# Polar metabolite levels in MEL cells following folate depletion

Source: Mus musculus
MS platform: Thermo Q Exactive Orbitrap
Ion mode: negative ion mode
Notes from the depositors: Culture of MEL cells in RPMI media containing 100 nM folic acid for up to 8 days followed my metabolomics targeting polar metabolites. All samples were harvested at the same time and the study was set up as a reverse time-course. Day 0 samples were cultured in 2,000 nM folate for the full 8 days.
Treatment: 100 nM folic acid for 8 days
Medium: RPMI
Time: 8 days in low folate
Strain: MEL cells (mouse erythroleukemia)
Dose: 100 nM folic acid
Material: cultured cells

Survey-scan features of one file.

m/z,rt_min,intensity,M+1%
101.025,13.10,3.7e5,-
362.053,13.10,2.4e5,11
87.009,13.10,2.4e5,-
543.970,13.10,1.3e5,-
581.915,13.10,9.7e4,27
532.969,13.10,9.6e4,40
565.951,13.10,8.6e4,-
370.022,13.10,6.5e4,-
551.948,13.10,4.5e4,-
210.973,13.10,3.9e4,-
574.909,13.10,3.3e4,-
581.953,13.10,3.3e4,-
231.015,13.10,3.2e4,-
175.062,13.10,3.0e4,-
463.988,13.10,2.7e4,-
210.034,13.10,2.3e4,-
78.959,13.13,2.6e5,-
220.505,13.13,1.6e5,-
272.472,13.13,1.4e5,-
278.999,13.13,7.7e4,-
289.011,13.13,7.2e4,-
601.012,13.13,5.7e4,-
277.057,13.13,5.1e4,-
176.936,13.13,5.1e4,-
136.965,13.13,4.5e4,-
154.976,13.13,4.2e4,-
168.013,13.13,4.0e4,-
207.016,13.13,3.8e4,-
261.026,13.13,2.6e4,-
233.031,13.13,2.4e4,-
244.047,13.15,1.5e5,-
540.958,13.15,7.3e4,-
565.936,13.15,4.6e4,-
157.051,13.15,3.1e4,-
128.072,13.15,2.9e4,-
248.974,13.15,2.5e4,-
259.047,13.18,4.5e4,-
252.925,13.18,2.6e4,-
323.063,13.20,4.5e4,-
312.173,13.20,3.0e4,-
603.897,13.20,2.7e4,-
386.931,13.23,7.4e4,-
125.900,13.23,6.1e4,-
368.057,13.23,3.6e4,-
117.987,13.23,2.6e4,-
87.009,13.25,2.0e5,-
226.532,13.25,8.5e4,29
475.050,13.25,7.8e4,-
240.055,13.25,3.0e4,-
174.018,13.28,3.6e5,-
95.980,13.28,2.5e5,-
361.043,13.28,1.4e5,-
158.994,13.28,5.6e4,-
238.871,13.28,2.8e4,-
141.020,13.28,2.7e4,-
117.020,13.30,3.1e5,-
130.088,13.30,1.7e5,-
497.974,13.30,7.9e4,-
114.020,13.30,5.7e4,-
240.872,13.30,3.7e4,-
173.083,13.30,3.1e4,-
496.990,13.30,3.0e4,-
374.038,13.30,2.5e4,-
163.113,13.30,2.4e4,-
136.965,13.33,2.8e5,-
237.872,13.33,2.9e4,-
154.088,13.33,2.7e4,-
94.993,13.35,2.3e5,-
312.997,13.38,4.8e4,-
314.909,13.38,4.3e4,-
351.048,13.38,3.4e4,-
159.067,13.38,3.2e4,-
234.873,13.40,2.7e4,-
102.020,13.45,3.4e4,-
187.997,13.45,3.3e4,-
84.009,13.48,4.3e5,-
142.999,13.50,1.3e5,-
228.933,13.50,7.5e4,-
276.933,13.50,5.2e4,-
257.926,13.50,3.7e4,-
205.000,13.50,3.3e4,-
230.031,13.50,2.4e4,-
224.917,13.50,2.4e4,-
366.516,13.53,3.3e4,-
226.182,13.53,2.4e4,-
259.922,13.55,2.6e4,-
364.987,13.55,2.5e4,-
347.027,13.57,1.7e5,16
184.969,13.60,4.1e4,-
94.984,13.60,2.9e4,-
122.968,13.67,1.6e5,-
537.980,13.67,7.8e4,-
279.471,13.67,3.1e4,-
212.836,13.67,2.5e4,-
254.016,13.70,4.8e5,7
105.936,13.70,1.4e5,-
125.901,13.70,1.1e5,-
258.922,13.70,1.1e5,-
134.865,13.70,8.4e4,-
136.864,13.70,4.1e4,-
123.902,13.72,3.0e5,-
132.868,13.72,1.7e5,-
198.955,13.72,1.6e5,-
226.997,13.72,1.4e5,-
177.029,13.72,7.8e4,-
208.935,13.72,7.7e4,-
107.934,13.72,6.9e4,-
238.021,13.72,6.7e4,-
228.994,13.72,5.3e4,-
175.017,13.72,3.9e4,-
244.167,13.72,3.5e4,-
223.799,13.72,3.1e4,-
203.835,13.72,2.8e4,-
116.935,13.72,2.6e4,-
145.099,13.75,2.9e5,8
205.833,13.75,2.5e4,-
94.984,13.77,3.3e4,-
319.065,13.77,2.5e4,-
306.168,13.80,4.3e4,-
94.993,13.82,2.7e5,-
127.004,13.82,2.3e5,-
153.113,13.82,2.2e5,-
96.978,13.82,1.6e5,-
140.979,13.82,5.0e4,-
209.010,13.85,7.0e4,-
244.907,13.85,3.7e4,-
516.969,13.87,1.1e5,-
298.915,13.87,6.8e4,-
320.897,13.87,4.4e4,-
175.033,13.87,3.6e4,-
301.033,13.87,2.9e4,-
162.961,13.92,3.6e4,-
294.905,13.92,2.9e4,-
85.013,13.92,2.4e4,-
555.992,13.95,3.3e4,-
222.916,13.97,6.7e4,-
204.914,14.00,7.1e4,-
206.951,14.00,3.2e4,-
188.940,14.02,1.2e5,-
174.948,14.02,2.4e4,-
354.880,14.02,2.4e4,-
262.908,14.05,2.8e4,-
360.890,14.05,2.5e4,-
96.978,14.07,1.5e5,-
125.900,14.07,6.3e4,-
314.887,14.10,4.0e4,-
289.021,14.15,4.9e5,12
125.900,14.17,6.2e4,-
210.932,14.17,3.8e4,-
94.993,14.20,3.1e5,-
227.093,14.20,2.6e4,-
341.045,14.20,2.4e4,-
117.020,14.22,2.8e5,-
301.052,14.22,8.2e4,-
173.096,14.22,6.4e4,-
251.054,14.22,3.0e4,-
170.083,14.22,2.7e4,-
317.026,14.22,2.4e4,-
96.970,14.24,4.7e5,-
208.986,14.24,3.3e4,-
233.155,14.24,3.1e4,-
233.925,14.24,3.1e4,-
235.080,14.27,1.5e5,-
258.083,14.27,8.1e4,-
138.988,14.27,4.0e4,-
175.033,14.27,3.4e4,-
164.984,14.27,2.6e4,-
242.177,14.27,2.6e4,-
154.948,14.29,1.7e5,-
116.960,14.29,1.3e5,-
556.976,14.29,1.1e5,-
391.182,14.29,1.0e5,20
173.111,14.29,9.8e4,-
174.955,14.29,8.8e4,-
288.968,14.29,5.7e4,-
239.141,14.29,5.5e4,-
277.984,14.29,3.9e4,-
485.028,14.29,3.3e4,-
173.117,14.29,3.2e4,-
235.122,14.29,2.6e4,-
154.063,14.29,2.6e4,-
174.102,14.32,2.4e5,8
521.329,14.32,1.8e5,-
236.006,14.32,1.3e5,-
178.060,14.32,1.1e5,-
379.208,14.32,9.2e4,-
205.095,14.32,7.0e4,-
565.295,14.32,5.7e4,-
170.998,14.32,5.1e4,-
271.082,14.32,4.9e4,-
279.070,14.32,4.7e4,-
188.021,14.32,3.7e4,-
695.445,14.32,3.6e4,-
211.098,14.32,3.4e4,-
326.189,14.32,3.3e4,-
373.067,14.32,3.1e4,-
281.152,14.32,3.1e4,-
236.101,14.32,3.0e4,-
407.145,14.32,2.8e4,-
171.090,14.32,2.6e4,-
